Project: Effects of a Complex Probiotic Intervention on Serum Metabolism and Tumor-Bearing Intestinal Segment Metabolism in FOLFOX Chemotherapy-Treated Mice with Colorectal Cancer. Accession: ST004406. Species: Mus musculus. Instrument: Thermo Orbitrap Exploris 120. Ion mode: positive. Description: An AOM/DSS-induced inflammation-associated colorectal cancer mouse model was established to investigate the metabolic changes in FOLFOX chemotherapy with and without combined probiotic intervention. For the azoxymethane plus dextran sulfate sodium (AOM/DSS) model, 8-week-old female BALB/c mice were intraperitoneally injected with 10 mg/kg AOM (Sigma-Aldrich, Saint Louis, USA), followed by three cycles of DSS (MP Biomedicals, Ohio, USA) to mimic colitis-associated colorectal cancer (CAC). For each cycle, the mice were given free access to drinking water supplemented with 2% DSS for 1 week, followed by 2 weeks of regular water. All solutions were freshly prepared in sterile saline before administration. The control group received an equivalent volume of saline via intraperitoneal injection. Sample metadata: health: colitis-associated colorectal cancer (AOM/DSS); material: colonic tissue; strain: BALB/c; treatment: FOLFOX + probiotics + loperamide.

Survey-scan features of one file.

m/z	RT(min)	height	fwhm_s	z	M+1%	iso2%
74.096	0.04	1.5e7	18	-	-	-
680.479	0.25	8.3e7	2	1	47	11
663.453	0.25	5.0e7	2	1	45	-
536.165	0.25	3.0e7	2	1	50	32
736.542	0.25	1.5e7	2	1	50	14
610.183	0.25	1.1e7	2	1	56	39
628.194	0.25	5.8e6	2	-	-	-
708.510	0.26	6.4e7	3	1	49	11
429.372	0.26	3.1e7	3	-	-	-
430.378	0.26	2.2e7	3	1	25	-
408.293	0.26	1.3e7	2	-	-	-
682.541	0.26	3.6e6	3	1	39	-
647.458	0.26	3.2e6	3	1	42	-
684.556	0.26	3.1e6	3	-	-	-
502.316	0.27	5.7e7	2	-	-	-
520.508	0.27	2.6e7	3	-	-	-
421.317	0.27	2.1e7	2	-	-	-
370.295	0.27	2.0e7	2	-	-	-
393.285	0.27	2.0e7	2	-	-	-
352.320	0.27	1.7e7	2	-	-	-
354.336	0.27	1.2e7	2	-	-	-
376.259	0.27	8.7e6	2	-	-	-
340.230	0.27	4.7e6	2	-	-	-
532.354	0.27	4.5e6	3	-	-	-
282.278	0.27	3.1e6	2	-	-	-
502.373	0.28	2.3e8	2	1	30	-
460.268	0.28	2.2e8	3	1	28	-
415.211	0.28	2.0e8	2	1	26	5
432.237	0.28	1.7e8	2	1	28	-
414.321	0.28	6.6e7	2	1	25	-
453.167	0.28	1.9e7	3	1	28	-
516.389	0.28	1.2e7	3	-	-	-
277.200	0.28	9.2e6	3	-	-	-
296.243	0.28	9.0e6	2	-	-	-
298.273	0.28	8.2e6	3	-	-	-
294.227	0.28	7.8e6	3	-	-	-
280.263	0.28	7.3e6	4	-	-	-
524.306	0.28	6.8e6	2	-	-	-
437.193	0.28	6.0e6	5	-	-	-
385.273	0.28	5.9e6	2	1	23	-
294.242	0.28	5.1e6	3	-	-	-
310.258	0.28	4.8e6	4	-	-	-
280.211	0.28	4.0e6	3	-	-	-
354.284	0.28	3.9e6	2	-	-	-
338.253	0.28	3.2e6	2	-	-	-
546.399	0.29	2.5e8	3	-	-	-
567.328	0.29	1.5e7	2	-	-	-
282.227	0.29	1.2e7	2	1	10	-
836.542	0.29	1.2e7	3	-	-	-
326.253	0.29	7.3e6	3	-	-	-
339.289	0.29	6.5e6	5	-	-	-
228.195	0.29	6.2e6	3	-	-	-
340.269	0.29	6.0e6	2	-	-	-
337.273	0.29	5.9e6	5	-	-	-
263.185	0.29	4.9e6	4	-	-	-
268.211	0.29	3.3e6	2	-	-	-
634.451	0.31	2.2e7	2	1	41	9
678.477	0.31	1.2e7	2	-	-	-
774.541	0.31	5.1e6	3	1	46	-
820.524	0.31	4.1e6	3	1	38	-
782.567	0.32	3.0e8	3	1	49	-
758.568	0.32	2.4e8	3	1	46	-
760.582	0.32	2.2e8	3	1	46	12
784.581	0.32	1.3e8	3	1	40	-
806.568	0.32	8.3e7	3	-	-	-
734.568	0.32	6.0e7	3	1	42	10
732.552	0.32	5.7e7	3	1	46	-
756.552	0.32	1.8e7	3	1	47	-
780.551	0.32	1.2e7	3	1	47	-
84.286	0.32	1.2e7	2	-	-	-
747.608	0.32	1.0e7	2	-	-	-
730.537	0.32	7.9e6	3	1	45	-
768.551	0.32	6.6e6	4	1	56	-
804.551	0.32	6.3e6	4	-	-	-
718.573	0.32	5.4e6	2	1	45	30
84.397	0.32	5.2e6	2	-	-	-
84.621	0.32	4.4e6	2	-	-	-
764.521	0.32	4.0e6	2	-	-	-
746.567	0.32	3.9e6	2	1	47	-
766.534	0.32	3.8e6	4	-	-	-
720.552	0.32	3.4e6	2	1	43	-
744.551	0.32	3.3e6	5	1	48	-
706.537	0.33	1.0e7	3	1	45	9
796.523	0.33	3.7e6	3	1	46	-
798.537	0.33	3.0e6	4	1	45	18
74.096	0.34	1.8e7	10	-	-	-
415.211	0.34	1.2e7	4	-	-	-
432.237	0.34	1.1e7	4	1	28	-
203.081	0.34	5.2e6	4	1	13	-
259.151	0.35	4.0e6	5	1	11	-
332.331	0.36	6.7e7	6	1	25	3
237.169	0.36	7.8e6	6	1	13	-
189.066	0.37	1.7e7	5	1	10	-
217.154	0.37	3.1e6	4	-	-	-
223.154	0.38	1.5e7	4	1	11	-
189.123	0.38	1.0e7	4	1	9	-
203.139	0.38	1.0e7	4	1	9	3
191.081	0.38	5.9e6	5	1	11	-
245.136	0.38	5.7e6	5	1	13	-
231.058	0.38	4.6e6	4	1	13	-
